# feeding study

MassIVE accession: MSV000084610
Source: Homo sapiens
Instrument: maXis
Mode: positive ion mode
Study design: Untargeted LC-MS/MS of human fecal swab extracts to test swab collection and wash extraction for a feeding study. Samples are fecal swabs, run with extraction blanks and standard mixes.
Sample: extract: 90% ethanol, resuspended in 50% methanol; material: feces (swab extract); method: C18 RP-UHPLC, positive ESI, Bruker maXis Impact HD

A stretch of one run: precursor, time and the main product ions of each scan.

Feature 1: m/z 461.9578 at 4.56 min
73.0297 ... 321
73.0663 ... 43
80.0557 ... 173
87.0461 ... 113
89.0612 ... 999
90.0649 ... 44
102.0695 ... 332
111.0767 ... 49
113.0615 ... 32
115.0764 ... 47
117.0925 ... 98
124.0829 ... 217
131.0722 ... 31
133.0880 ... 819
146.0955 ... 52
177.1155 ... 290
338.1350 ... 33

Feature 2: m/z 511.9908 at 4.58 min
73.0294 ... 151
80.0557 ... 128
87.0454 ... 116
89.0611 ... 829
90.0646 ... 45
102.0692 ... 264
111.0742 ... 32
117.0930 ... 38
124.0826 ... 266
131.0720 ... 57
133.0881 ... 999
134.0913 ... 63
144.0791 ... 109
146.0959 ... 111
155.1017 ... 61
166.0927 ... 52
168.1096 ... 36
177.1152 ... 443
178.1189 ... 42
221.1422 ... 83
305.1629 ... 34
349.1902 ... 60
393.2175 ... 90
437.2427 ... 91
481.2720 ... 77
510.3272 ... 74

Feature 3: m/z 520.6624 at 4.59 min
73.0300 ... 288
80.0562 ... 197
87.0459 ... 165
89.0615 ... 940
90.0651 ... 50
102.0696 ... 386
111.0750 ... 41
117.0933 ... 43
124.0835 ... 282
131.0727 ... 51
133.0888 ... 999
134.0922 ... 69
144.0800 ... 33
146.0970 ... 94
155.1025 ... 68
177.1163 ... 316
221.1433 ... 40

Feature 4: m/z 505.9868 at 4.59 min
73.0298 ... 291
80.0561 ... 207
87.0457 ... 159
89.0615 ... 914
90.0653 ... 51
102.0699 ... 361
111.0756 ... 44
115.0772 ... 32
117.0933 ... 40
124.0832 ... 288
131.0728 ... 68
133.0887 ... 999
134.0919 ... 68
146.0965 ... 82
155.1025 ... 77
177.1159 ... 298
221.1425 ... 36

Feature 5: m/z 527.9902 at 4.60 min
73.0296 ... 156
80.0561 ... 123
87.0458 ... 114
89.0616 ... 794
90.0647 ... 44
102.0696 ... 273
111.0751 ... 36
117.0930 ... 38
124.0833 ... 275
131.0732 ... 54
133.0888 ... 999
134.0923 ... 71
144.0803 ... 148
146.0969 ... 112
155.1022 ... 64
166.0933 ... 65
175.1006 ... 32
177.1162 ... 474
178.1198 ... 35
221.1434 ... 107
305.1641 ... 33
349.1934 ... 59
393.2195 ... 74
437.2469 ... 83
481.2729 ... 76
525.3000 ... 74
525.9629 ... 62
526.3016 ... 81

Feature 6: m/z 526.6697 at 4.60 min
73.0297 ... 168
80.0560 ... 117
87.0458 ... 113
89.0615 ... 801
90.0651 ... 37
102.0697 ... 277
103.0411 ... 37
117.0934 ... 41
124.0833 ... 279
131.0733 ... 57
133.0887 ... 999
134.0919 ... 71
144.0798 ... 131
146.0969 ... 104
155.1023 ... 43
166.0936 ... 60
168.1110 ... 47
175.1010 ... 38
177.1161 ... 468
178.1194 ... 44
221.1435 ... 96
305.1646 ... 31
349.1911 ... 60
393.2193 ... 96
437.2451 ... 86
481.2743 ... 72

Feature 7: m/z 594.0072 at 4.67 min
73.0259 ... 162
80.0517 ... 156
87.0410 ... 134
89.0565 ... 700
90.0598 ... 34
102.0639 ... 348
111.0689 ... 41
117.0868 ... 43
124.0762 ... 323
131.0656 ... 60
133.0813 ... 999
134.0845 ... 64
144.0717 ... 35
146.0886 ... 119
155.0936 ... 110
175.0902 ... 41
177.1062 ... 359
221.1309 ... 51

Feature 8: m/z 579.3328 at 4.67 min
73.0258 ... 147
80.0517 ... 161
87.0410 ... 134
89.0565 ... 713
90.0599 ... 33
102.0639 ... 353
111.0688 ... 39
117.0868 ... 48
124.0762 ... 335
131.0654 ... 61
133.0813 ... 999
134.0851 ... 56
146.0888 ... 124
155.0938 ... 106
175.0902 ... 33
177.1062 ... 356
178.1093 ... 34
221.1310 ... 50

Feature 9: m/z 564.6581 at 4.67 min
73.0256 ... 220
80.0514 ... 195
87.0409 ... 165
89.0565 ... 769
90.0598 ... 33
102.0639 ... 406
111.0689 ... 54
117.0868 ... 42
124.0763 ... 331
131.0661 ... 68
133.0812 ... 999
134.0852 ... 66
146.0888 ... 130
155.0936 ... 97
175.0905 ... 36
177.1062 ... 329
221.1314 ... 49

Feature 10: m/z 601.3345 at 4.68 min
73.0261 ... 92
80.0515 ... 95
87.0408 ... 100
89.0565 ... 680
102.0639 ... 238
117.0869 ... 43
124.0763 ... 277
131.0654 ... 66
133.0813 ... 999
134.0845 ... 68
144.0717 ... 189
146.0890 ... 139
155.0937 ... 89
166.0843 ... 100
168.1013 ... 49
175.0900 ... 45
177.1061 ... 489
178.1096 ... 45
188.0970 ... 47
221.1313 ... 119
349.1718 ... 46
393.1957 ... 56
437.2213 ... 51
481.2466 ... 52
525.2705 ... 50
569.2971 ... 50
599.3089 ... 68
599.6427 ... 53

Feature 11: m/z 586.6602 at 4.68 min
73.0256 ... 108
80.0515 ... 118
87.0410 ... 142
89.0565 ... 692
102.0639 ... 275
103.0352 ... 50
117.0875 ... 49
124.0762 ... 309
131.0654 ... 69
133.0813 ... 999
134.0845 ... 63
144.0719 ... 159
146.0889 ... 150
155.0940 ... 89
166.0844 ... 106
168.1020 ... 38
175.0913 ... 41
177.1062 ... 499
178.1091 ... 42
188.0963 ... 37
221.1315 ... 100
349.1724 ... 49
393.1980 ... 60
437.2225 ... 60
481.2476 ... 61
525.2694 ... 52
569.2966 ... 49
584.6341 ... 52

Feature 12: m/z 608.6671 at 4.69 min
73.0239 ... 165
80.0496 ... 155
87.0386 ... 151
89.0542 ... 717
90.0576 ... 37
102.0613 ... 362
111.0658 ... 43
117.0835 ... 49
124.0730 ... 341
131.0621 ... 65
133.0779 ... 999
134.0811 ... 66
144.0682 ... 31
146.0849 ... 137
155.0898 ... 113
168.0970 ... 31
175.0857 ... 35
177.1017 ... 357
178.1047 ... 34
180.0913 ... 32
221.1251 ... 53

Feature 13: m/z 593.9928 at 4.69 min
73.0239 ... 142
80.0496 ... 154
87.0388 ... 138
89.0542 ... 680
90.0577 ... 35
102.0612 ... 357
111.0661 ... 46
117.0835 ... 51
124.0731 ... 342
131.0623 ... 53
133.0778 ... 999
134.0812 ... 61
146.0850 ... 118
155.0899 ... 115
175.0860 ... 34
177.1016 ... 338
221.1251 ... 54

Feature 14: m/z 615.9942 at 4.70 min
73.0242 ... 87
80.0495 ... 113
87.0388 ... 119
89.0543 ... 655
102.0613 ... 276
117.0837 ... 64
124.0730 ... 261
131.0625 ... 61
133.0779 ... 999
134.0813 ... 62
144.0680 ... 163
146.0849 ... 145
155.0896 ... 81
166.0803 ... 106
168.0970 ... 54
177.1016 ... 471
178.1049 ... 42
188.0920 ... 45
221.1256 ... 116
349.1626 ... 47
393.1877 ... 52
437.2100 ... 53
481.2331 ... 42
525.2578 ... 47
569.2815 ... 49
613.3058 ... 43
613.9675 ... 61
614.3038 ... 62

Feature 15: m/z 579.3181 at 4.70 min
73.0238 ... 170
80.0495 ... 223
87.0389 ... 157
89.0541 ... 764
90.0583 ... 36
102.0613 ... 406
111.0661 ... 48
124.0731 ... 346
131.0628 ... 67
133.0777 ... 999
134.0812 ... 65
146.0850 ... 112
155.0897 ... 100
168.0970 ... 33
177.1017 ... 315
178.1048 ... 31
221.1266 ... 56
452.2856 ... 69

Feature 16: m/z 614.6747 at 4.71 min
73.0238 ... 91
80.0496 ... 105
87.0385 ... 129
89.0542 ... 647
102.0612 ... 289
103.0324 ... 51
117.0840 ... 58
124.0731 ... 304
131.0620 ... 65
133.0779 ... 999
134.0819 ... 69
144.0682 ... 186
146.0847 ... 145
155.0898 ... 100
166.0802 ... 105
168.0973 ... 61
175.0869 ... 42
177.1016 ... 512
180.0916 ... 33
188.0916 ... 39
190.1084 ... 33
221.1256 ... 111
349.1618 ... 38
393.1861 ... 61
437.2102 ... 69
481.2328 ... 48
525.2581 ... 37
569.2819 ... 47

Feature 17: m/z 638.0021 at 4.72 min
73.0223 ... 135
80.0477 ... 146
87.0369 ... 137
89.0523 ... 683
102.0590 ... 331
111.0633 ... 38
113.0503 ... 31
117.0812 ... 51
124.0702 ... 323
131.0592 ... 56
133.0748 ... 999
134.0782 ... 61
146.0818 ... 137
155.0862 ... 130
168.0932 ... 33
175.0818 ... 40
177.0976 ... 373
178.1010 ... 32
221.1205 ... 59

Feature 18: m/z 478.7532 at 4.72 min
73.0222 ... 388
80.0476 ... 226
87.0368 ... 169
89.0521 ... 999
90.0557 ... 55
102.0588 ... 394
111.0629 ... 45
115.0656 ... 35
117.0814 ... 38
124.0703 ... 287
131.0592 ... 56
133.0749 ... 969
134.0781 ... 73
146.0815 ... 85
155.0859 ... 43
177.0977 ... 302
221.1202 ... 39

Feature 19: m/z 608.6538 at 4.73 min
73.0221 ... 109
80.0479 ... 113
87.0366 ... 103
89.0521 ... 495
102.0591 ... 261
117.0814 ... 32
124.0693 ... 304
131.0589 ... 40
133.0749 ... 704
134.0777 ... 31
146.0817 ... 101
155.0861 ... 67
177.0973 ... 247
180.0870 ... 999
181.0901 ... 101
182.0661 ... 30
221.1204 ... 47
303.1458 ... 521
304.1493 ... 78
317.1245 ... 44
484.2052 ... 48

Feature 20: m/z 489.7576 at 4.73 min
73.0223 ... 385
80.0478 ... 210
87.0366 ... 186
89.0522 ... 999
90.0553 ... 51
102.0589 ... 394
111.0636 ... 47
115.0652 ... 40
117.0817 ... 36
124.0703 ... 345
131.0593 ... 50
133.0748 ... 979
134.0783 ... 72
146.0818 ... 85
155.0859 ... 56
177.0975 ... 324
178.1006 ... 37
221.1199 ... 37

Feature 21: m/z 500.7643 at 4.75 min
73.0224 ... 341
80.0479 ... 193
87.0367 ... 176
89.0523 ... 916
90.0557 ... 43
102.0589 ... 396
111.0636 ... 52
115.0656 ... 31
117.0811 ... 38
124.0703 ... 341
131.0596 ... 56
133.0749 ... 999
134.0785 ... 67
146.0818 ... 97
155.0865 ... 59
177.0976 ... 329
221.1207 ... 40

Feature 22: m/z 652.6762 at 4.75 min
73.0223 ... 119
80.0477 ... 135
87.0368 ... 131
89.0522 ... 610
102.0589 ... 350
111.0634 ... 39
113.0499 ... 35
117.0810 ... 52
124.0703 ... 355
131.0596 ... 63
133.0749 ... 999
134.0780 ... 66
146.0817 ... 165
155.0863 ... 134
168.0928 ... 32
175.0826 ... 42
177.0976 ... 386
178.1013 ... 36
221.1206 ... 67

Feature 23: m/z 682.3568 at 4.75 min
73.0224 ... 111
80.0479 ... 114
87.0368 ... 124
89.0522 ... 577
102.0590 ... 309
111.0637 ... 31
113.0504 ... 32
117.0812 ... 54
124.0704 ... 314
131.0595 ... 61
133.0749 ... 999
134.0782 ... 65
144.0652 ... 33
146.0817 ... 154
155.0863 ... 140
168.0932 ... 40
175.0816 ... 48
177.0977 ... 404
178.1010 ... 37
221.1206 ... 73

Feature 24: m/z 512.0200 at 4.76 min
73.0222 ... 340
80.0477 ... 207
87.0367 ... 175
89.0522 ... 913
90.0556 ... 46
102.0590 ... 388
111.0639 ... 50
115.0656 ... 31
117.0812 ... 37
124.0703 ... 326
131.0590 ... 51
133.0748 ... 999
134.0782 ... 75
146.0819 ... 111
155.0862 ... 63
175.0820 ... 33
177.0976 ... 325
221.1211 ... 41

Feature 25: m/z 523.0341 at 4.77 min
73.0233 ... 370
80.0488 ... 218
87.0380 ... 194
89.0535 ... 962
90.0568 ... 49
102.0604 ... 406
111.0651 ... 49
113.0515 ... 33
117.0827 ... 47
124.0720 ... 333
131.0613 ... 54
133.0767 ... 999
134.0800 ... 70
146.0838 ... 99
155.0885 ... 71
159.0910 ... 30
175.0846 ... 35
177.1001 ... 334
221.1234 ... 44

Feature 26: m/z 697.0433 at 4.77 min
73.0233 ... 96
80.0488 ... 114
87.0380 ... 152
89.0535 ... 569
90.0569 ... 31
102.0605 ... 309
111.0652 ... 33
113.0520 ... 32
117.0832 ... 52
124.0720 ... 316
131.0611 ... 61
133.0767 ... 999
134.0802 ... 67
144.0672 ... 34
146.0837 ... 147
155.0884 ... 140
168.0952 ... 46
175.0844 ... 49
177.1002 ... 407
178.1035 ... 32
199.1122 ... 37
221.1237 ... 80

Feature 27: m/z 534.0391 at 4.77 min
73.0233 ... 294
80.0489 ... 195
87.0379 ... 165
89.0534 ... 852
90.0570 ... 43
102.0604 ... 385
111.0652 ... 42
115.0674 ... 34
117.0828 ... 41
124.0720 ... 355
131.0612 ... 56
133.0767 ... 999
134.0801 ... 72
146.0837 ... 115
155.0884 ... 74
175.0844 ... 31
177.1001 ... 335
221.1238 ... 45

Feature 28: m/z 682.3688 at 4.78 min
73.0233 ... 109
80.0488 ... 134
87.0379 ... 147
89.0533 ... 591
102.0604 ... 311
111.0654 ... 33
113.0518 ... 31
117.0825 ... 47
124.0719 ... 332
131.0615 ... 61
133.0768 ... 999
134.0798 ... 65
146.0837 ... 156
155.0886 ... 132
168.0951 ... 47
175.0846 ... 55
177.1000 ... 376
178.1035 ... 36
221.1236 ... 68

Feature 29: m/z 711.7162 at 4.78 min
73.0232 ... 96
80.0487 ... 106
87.0378 ... 119
89.0534 ... 535
102.0603 ... 303
111.0654 ... 39
113.0518 ... 36
117.0827 ... 57
124.0721 ... 314
131.0611 ... 61
133.0767 ... 999
134.0799 ... 65
146.0837 ... 158
155.0883 ... 148
168.0954 ... 45
175.0843 ... 54
177.1001 ... 430
178.1034 ... 40
199.1116 ... 33
221.1233 ... 83

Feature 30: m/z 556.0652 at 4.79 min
73.0251 ... 273
80.0509 ... 188
87.0401 ... 171
89.0557 ... 806
90.0590 ... 40
102.0630 ... 399
111.0680 ... 42
117.0859 ... 45
124.0751 ... 366
131.0644 ... 57
133.0800 ... 999
134.0833 ... 67
146.0873 ... 130
155.0921 ... 85
175.0889 ... 35
177.1045 ... 344
221.1292 ... 46

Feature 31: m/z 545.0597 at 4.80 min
73.0251 ... 273
80.0509 ... 193
87.0402 ... 161
89.0557 ... 823
90.0588 ... 41
102.0629 ... 397
111.0677 ... 41
115.0701 ... 34
117.0857 ... 40
124.0750 ... 359
131.0646 ... 50
133.0800 ... 999
134.0835 ... 67
146.0874 ... 130
155.0922 ... 76
177.1045 ... 327
221.1286 ... 44

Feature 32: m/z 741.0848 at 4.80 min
73.0250 ... 86
80.0509 ... 104
87.0400 ... 124
89.0557 ... 544
102.0629 ... 290
111.0677 ... 36
113.0545 ... 40
117.0856 ... 62
124.0751 ... 331
131.0645 ... 69
133.0800 ... 999
134.0833 ... 70
144.0709 ... 30
146.0874 ... 176
155.0923 ... 151
166.0828 ... 35
168.0995 ... 52
175.0885 ... 54
177.1046 ... 444
178.1080 ... 39
199.1165 ... 39
221.1291 ... 91

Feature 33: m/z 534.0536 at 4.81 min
73.0252 ... 300
80.0510 ... 205
87.0401 ... 176
89.0557 ... 876
90.0592 ... 44
102.0630 ... 419
111.0683 ... 48
113.0544 ... 32
115.0703 ... 43
117.0857 ... 34
124.0749 ... 324
131.0643 ... 54
133.0800 ... 999
134.0835 ... 59
146.0869 ... 119
155.0923 ... 70
175.0902 ... 32
177.1043 ... 328
221.1293 ... 36

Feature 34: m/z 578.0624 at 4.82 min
73.0231 ... 253
80.0487 ... 177
87.0378 ... 167
89.0533 ... 773
90.0567 ... 39
102.0603 ... 392
111.0649 ... 44
113.0517 ... 31
117.0826 ... 49
124.0718 ... 343
131.0607 ... 57
133.0764 ... 999
134.0799 ... 66
146.0835 ... 133
155.0883 ... 94
175.0841 ... 32
177.0998 ... 328
178.1033 ... 30
221.1232 ... 51

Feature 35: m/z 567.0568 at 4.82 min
73.0232 ... 225
80.0488 ... 175
87.0379 ... 142
89.0533 ... 733
90.0564 ... 40
102.0601 ... 396
111.0649 ... 39
115.0668 ... 33
117.0825 ... 42
124.0718 ... 345
131.0606 ... 56
133.0765 ... 999
134.0799 ... 57
146.0835 ... 128
155.0881 ... 92
175.0842 ... 30
177.0999 ... 318
221.1230 ... 45

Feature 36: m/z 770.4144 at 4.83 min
73.0232 ... 71
80.0488 ... 93
87.0379 ... 125
89.0533 ... 552
102.0602 ... 273
111.0647 ... 35
113.0514 ... 38
117.0826 ... 57
124.0718 ... 305
131.0608 ... 69
133.0764 ... 999
134.0800 ... 61
146.0836 ... 182
155.0883 ... 151
168.0950 ... 56
175.0841 ... 64
177.0996 ... 426
178.1032 ... 35
199.1111 ... 43
221.1231 ... 88

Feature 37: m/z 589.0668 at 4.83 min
73.0232 ... 203
80.0487 ... 176
87.0378 ... 150
89.0532 ... 725
90.0566 ... 33
102.0602 ... 393
111.0649 ... 42
113.0515 ... 30
117.0824 ... 46
124.0718 ... 379
131.0609 ... 58
133.0764 ... 999
134.0799 ... 66
146.0835 ... 151
155.0882 ... 102
168.0952 ... 31
175.0840 ... 38
177.0997 ... 348
178.1033 ... 33
221.1232 ... 49

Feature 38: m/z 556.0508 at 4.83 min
73.0230 ... 260
80.0487 ... 201
87.0377 ... 187
89.0533 ... 856
90.0565 ... 44
102.0603 ... 427
111.0650 ... 51
115.0667 ... 30
117.0835 ... 48
124.0717 ... 369
131.0607 ... 64
133.0766 ... 999
134.0803 ... 76
146.0835 ... 117
155.0882 ... 97
177.0999 ... 326
221.1226 ... 35

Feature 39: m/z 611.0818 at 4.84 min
73.0234 ... 194
80.0491 ... 163
87.0381 ... 160
89.0536 ... 699
90.0570 ... 34
102.0606 ... 382
111.0653 ... 39
113.0520 ... 33
117.0830 ... 50
124.0722 ... 378
131.0615 ... 60
133.0769 ... 999
134.0803 ... 69
146.0840 ... 149
155.0887 ... 106
168.0957 ... 31
175.0851 ... 42
177.1004 ... 344
178.1043 ... 31
221.1239 ... 48

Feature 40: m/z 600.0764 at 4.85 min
73.0233 ... 193
80.0489 ... 164
87.0382 ... 142
89.0536 ... 686
90.0571 ... 37
102.0605 ... 397
111.0654 ... 38
113.0522 ... 32
117.0829 ... 46
124.0721 ... 392
131.0613 ... 62
133.0769 ... 999
134.0802 ... 66
146.0837 ... 146
155.0885 ... 115
168.0958 ... 35
175.0847 ... 35
177.1004 ... 352
178.1039 ... 32
221.1242 ... 53

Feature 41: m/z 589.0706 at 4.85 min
73.0233 ... 208
80.0490 ... 195
87.0380 ... 172
89.0537 ... 687
90.0571 ... 37
102.0605 ... 438
111.0652 ... 48
113.0519 ... 33
117.0830 ... 55
124.0722 ... 359
131.0616 ... 61
133.0769 ... 999
134.0802 ... 69
146.0840 ... 132
155.0887 ... 92
175.0845 ... 37
177.1003 ... 354
178.1042 ... 32
221.1242 ... 47
299.1195 ... 33
348.1853 ... 42
406.1868 ... 37
421.2105 ... 39
464.1883 ... 212
465.1945 ... 178
466.2020 ... 138
467.2078 ... 35

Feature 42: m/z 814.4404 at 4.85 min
73.0234 ... 63
80.0490 ... 86
87.0381 ... 136
89.0536 ... 496
102.0605 ... 254
113.0518 ... 41
117.0833 ... 69
124.0721 ... 300
131.0613 ... 82
133.0769 ... 999
134.0803 ... 56
146.0840 ... 185
155.0887 ... 156
159.0907 ... 33
168.0954 ... 61
175.0846 ... 69
177.1003 ... 428
178.1037 ... 34
199.1121 ... 51
221.1237 ... 98

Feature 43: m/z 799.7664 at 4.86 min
73.0233 ... 67
80.0489 ... 93
87.0380 ... 126
89.0536 ... 476
102.0606 ... 253
111.0651 ... 34
117.0826 ... 65
124.0722 ... 308
131.0612 ... 69
133.0769 ... 999
134.0801 ... 61
146.0841 ... 174
155.0886 ... 149
168.0955 ... 63
175.0845 ... 61
177.1003 ... 425
178.1045 ... 36
199.1120 ... 51
221.1239 ... 94

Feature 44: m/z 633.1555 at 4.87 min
73.0305 ... 188
80.0567 ... 159
87.0465 ... 152
89.0622 ... 685
90.0658 ... 35
102.0704 ... 381
111.0761 ... 39
113.0627 ... 32
117.0943 ... 51
124.0841 ... 389
131.0742 ... 60
133.0897 ... 999
134.0931 ... 67
146.0981 ... 164
155.1036 ... 114
168.1121 ... 38
175.1017 ... 39
177.1174 ... 370
221.1453 ... 57

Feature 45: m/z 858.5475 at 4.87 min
73.0304 ... 58
80.0567 ... 71
87.0464 ... 127
89.0622 ... 498
102.0704 ... 238
113.0630 ... 43
117.0943 ... 74
124.0842 ... 305
131.0740 ... 81
133.0898 ... 999
134.0931 ... 65
146.0981 ... 199
155.1037 ... 166
159.1062 ... 36
168.1121 ... 73
175.1018 ... 75
177.1174 ... 484
178.1209 ... 42
199.1313 ... 62
221.1450 ... 117
265.1729 ... 35

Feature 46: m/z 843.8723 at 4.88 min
73.0304 ... 53
80.0569 ... 78
87.0466 ... 129
89.0621 ... 472
102.0705 ... 253
113.0626 ... 42
117.0942 ... 74
124.0842 ... 309
131.0739 ... 82
133.0897 ... 999
134.0931 ... 60
146.0981 ... 188
155.1035 ... 160
159.1066 ... 33
168.1118 ... 62
175.1014 ... 71
177.1175 ... 490
178.1209 ... 44
199.1317 ... 64
221.1450 ... 112
265.1729 ... 34

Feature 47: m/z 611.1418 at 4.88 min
73.0304 ... 179
80.0567 ... 202
87.0466 ... 137
89.0621 ... 715
90.0654 ... 39
102.0705 ... 411
111.0766 ... 35
115.0785 ... 33
117.0941 ... 59
124.0839 ... 401
131.0739 ... 60
133.0896 ... 999
134.0933 ... 62
146.0978 ... 148
155.1038 ... 100
175.1025 ... 30
177.1174 ... 337
178.1209 ... 33
180.1090 ... 34
221.1449 ... 40

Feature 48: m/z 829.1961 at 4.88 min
73.0302 ... 81
80.0567 ... 89
87.0464 ... 150
89.0621 ... 525
102.0705 ... 262
113.0626 ... 47
115.0783 ... 32
117.0940 ... 63
124.0841 ... 352
131.0741 ... 86
133.0897 ... 999
134.0927 ... 72
146.0980 ... 201
155.1038 ... 154
159.1058 ... 33
168.1116 ... 66
175.1016 ... 65
177.1174 ... 445
178.1209 ... 32
199.1310 ... 52
221.1447 ... 103

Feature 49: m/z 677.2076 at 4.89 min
73.0331 ... 163
80.0596 ... 140
87.0498 ... 152
89.0655 ... 636
90.0689 ... 32
102.0741 ... 360
111.0799 ... 34
113.0671 ... 39
117.0986 ... 55
124.0887 ... 381
131.0788 ... 65
133.0946 ... 999
134.0981 ... 67
146.1035 ... 170
155.1092 ... 128
168.1181 ... 43
175.1080 ... 44
177.1240 ... 379
178.1273 ... 32
221.1534 ... 62

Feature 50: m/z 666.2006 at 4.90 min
73.0331 ... 151
80.0596 ... 154
87.0496 ... 151
89.0654 ... 652
102.0740 ... 385
111.0801 ... 39
113.0670 ... 35
117.0984 ... 53
124.0886 ... 390
131.0790 ... 62
133.0946 ... 999
134.0980 ... 63
146.1032 ... 164
155.1091 ... 121
168.1179 ... 41
175.1080 ... 42
177.1239 ... 369
178.1275 ... 31
221.1532 ... 54

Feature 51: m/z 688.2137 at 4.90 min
73.0331 ... 135
80.0597 ... 135
87.0496 ... 140
89.0654 ... 600
90.0691 ... 32
102.0741 ... 353
111.0801 ... 35
113.0670 ... 36
117.0985 ... 61
124.0886 ... 390
131.0788 ... 65
133.0946 ... 999
134.0979 ... 67
146.1033 ... 184
155.1092 ... 136
159.1120 ... 31
168.1180 ... 50
175.1078 ... 47
177.1239 ... 392
178.1272 ... 34
199.1382 ... 31
221.1530 ... 63
